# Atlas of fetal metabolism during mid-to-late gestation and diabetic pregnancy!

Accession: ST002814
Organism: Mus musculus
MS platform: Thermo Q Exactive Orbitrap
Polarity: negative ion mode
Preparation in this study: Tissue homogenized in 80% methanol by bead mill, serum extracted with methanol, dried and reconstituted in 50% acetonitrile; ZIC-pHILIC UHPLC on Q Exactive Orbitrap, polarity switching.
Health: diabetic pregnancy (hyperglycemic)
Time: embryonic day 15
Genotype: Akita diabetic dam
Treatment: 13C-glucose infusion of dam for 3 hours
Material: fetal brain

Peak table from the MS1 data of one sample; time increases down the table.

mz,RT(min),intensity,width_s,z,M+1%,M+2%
378.0080,3.69,2.5e4,26,-,-,-
461.9637,3.69,2.0e4,23,-,-,-
249.9983,3.69,1.6e4,20,-,-,-
77.0127,3.69,1.3e4,26,-,-,-
257.9226,3.69,1.2e4,29,-,-,-
187.9977,3.75,1.5e5,38,-,-,-
326.1219,3.75,1.1e5,48,1,24,-
79.9551,3.75,1.1e5,32,-,-,-
298.1037,3.75,1.0e5,48,-,-,-
100.0021,3.75,7.0e4,35,-,-,-
72.9913,3.75,5.3e4,35,-,-,-
355.0225,3.75,5.1e4,23,-,-,-
357.0947,3.75,3.2e4,23,-,-,-
333.0405,3.75,2.2e4,16,-,-,-
386.0370,3.75,2.2e4,16,-,-,-
208.1167,3.75,2.1e4,35,-,-,-
243.0787,3.75,2.1e4,45,-,-,-
417.9571,3.75,2.0e4,29,-,-,-
443.9533,3.75,1.8e4,16,-,-,-
371.0349,3.75,1.6e4,16,-,-,-
106.9788,3.75,1.5e4,26,-,-,-
216.0855,3.80,6.5e4,54,-,-,-
184.9658,3.80,5.4e4,29,-,-,-
212.0520,3.80,1.8e4,29,-,-,-
123.0543,3.80,1.1e4,23,-,-,-
166.0238,3.85,5.8e4,22,-,-,-
206.0106,3.85,5.3e4,38,-,-,-
166.0067,3.85,2.8e4,32,-,-,-
192.0767,3.85,1.9e4,32,-,-,-
251.0767,3.85,1.7e4,19,-,-,-
180.0694,3.85,1.2e4,19,-,-,-
292.1380,3.91,2.4e5,42,-,-,-
339.9803,3.91,1.1e5,38,-,-,-
182.9700,3.91,7.6e4,80,-,-,-
166.0410,3.91,6.6e4,22,-,-,-
150.0208,3.91,6.6e4,42,-,-,-
167.0151,3.91,5.5e4,22,-,-,-
411.1058,3.91,5.0e4,45,-,-,-
227.9902,3.91,3.5e4,42,-,-,-
355.0585,3.91,2.9e4,32,-,-,-
163.0379,3.91,2.8e4,32,-,-,-
250.0733,3.91,2.4e4,32,-,-,-
327.0824,3.91,2.3e4,38,-,-,-
203.0304,3.91,2.1e4,32,-,-,-
192.0208,3.91,2.1e4,19,-,-,-
392.1351,3.91,1.8e4,19,-,-,-
183.0405,3.96,9.7e4,39,-,-,-
166.0384,3.96,8.6e4,32,-,-,-
164.0558,3.96,4.8e4,32,-,-,-
266.0683,3.96,4.0e4,35,-,-,-
298.1579,3.96,3.2e4,42,-,-,-
258.0597,3.96,3.2e4,39,-,-,-
166.0444,3.96,3.0e4,19,-,-,-
166.0325,3.96,2.9e4,16,-,-,-
170.0185,3.96,2.2e4,29,-,-,-
165.0668,3.96,2.2e4,16,-,-,-
122.0226,3.96,1.9e4,89,-,-,-
137.0254,3.96,1.9e4,51,-,-,-
410.0388,3.96,1.7e4,41,-,-,-
124.0052,3.96,1.6e4,29,-,-,-
92.0417,4.01,1.7e5,12,-,-,-
90.0347,4.01,1.1e5,32,-,-,-
147.0430,4.01,1.0e5,22,-,-,-
296.0975,4.01,7.3e4,39,-,-,-
338.0342,4.01,5.8e4,35,-,-,-
316.1183,4.01,4.4e4,25,-,-,-
92.0554,4.01,4.1e4,22,-,-,-
279.0655,4.01,3.7e4,16,-,-,-
351.1296,4.01,3.4e4,12,-,-,-
165.9592,4.01,3.3e4,16,-,-,-
288.0872,4.01,3.1e4,19,-,-,-
353.1121,4.01,2.9e4,19,-,-,-
248.0520,4.01,2.4e4,19,-,-,-
415.1360,4.01,1.6e4,22,-,-,-
115.0016,4.06,1.2e5,67,-,-,-
217.0501,4.06,1.1e5,32,-,-,-
115.0185,4.06,1.0e5,32,-,-,-
433.0696,4.06,9.1e4,25,-,-,-
165.9936,4.06,6.1e4,29,-,-,-
293.1413,4.06,5.7e4,32,-,-,-
425.1166,4.06,5.5e4,19,-,-,-
239.0320,4.06,5.1e4,32,-,-,-
434.1378,4.06,5.0e4,22,-,-,-
166.0286,4.06,4.7e4,51,-,-,-
164.0464,4.06,4.4e4,22,-,-,-
172.0593,4.06,4.2e4,45,-,-,-
258.0770,4.06,4.1e4,25,-,-,-
269.9770,4.06,3.9e4,26,-,-,-
166.0016,4.06,3.0e4,19,-,-,-
177.0384,4.06,2.9e4,39,-,-,-
301.1381,4.06,2.7e4,32,-,-,-
261.1475,4.06,2.5e4,225,-,-,-
220.1448,4.06,2.5e4,257,-,-,-
164.0332,4.06,2.4e4,42,-,-,-
168.0562,4.06,2.1e4,275,-,-,-
200.0589,4.06,2.1e4,22,-,-,-
157.0596,4.06,2.0e4,153,-,-,-
178.0700,4.06,1.9e4,51,-,-,-
250.1428,4.06,1.7e4,95,-,-,-
266.0086,4.06,1.5e4,29,-,-,-
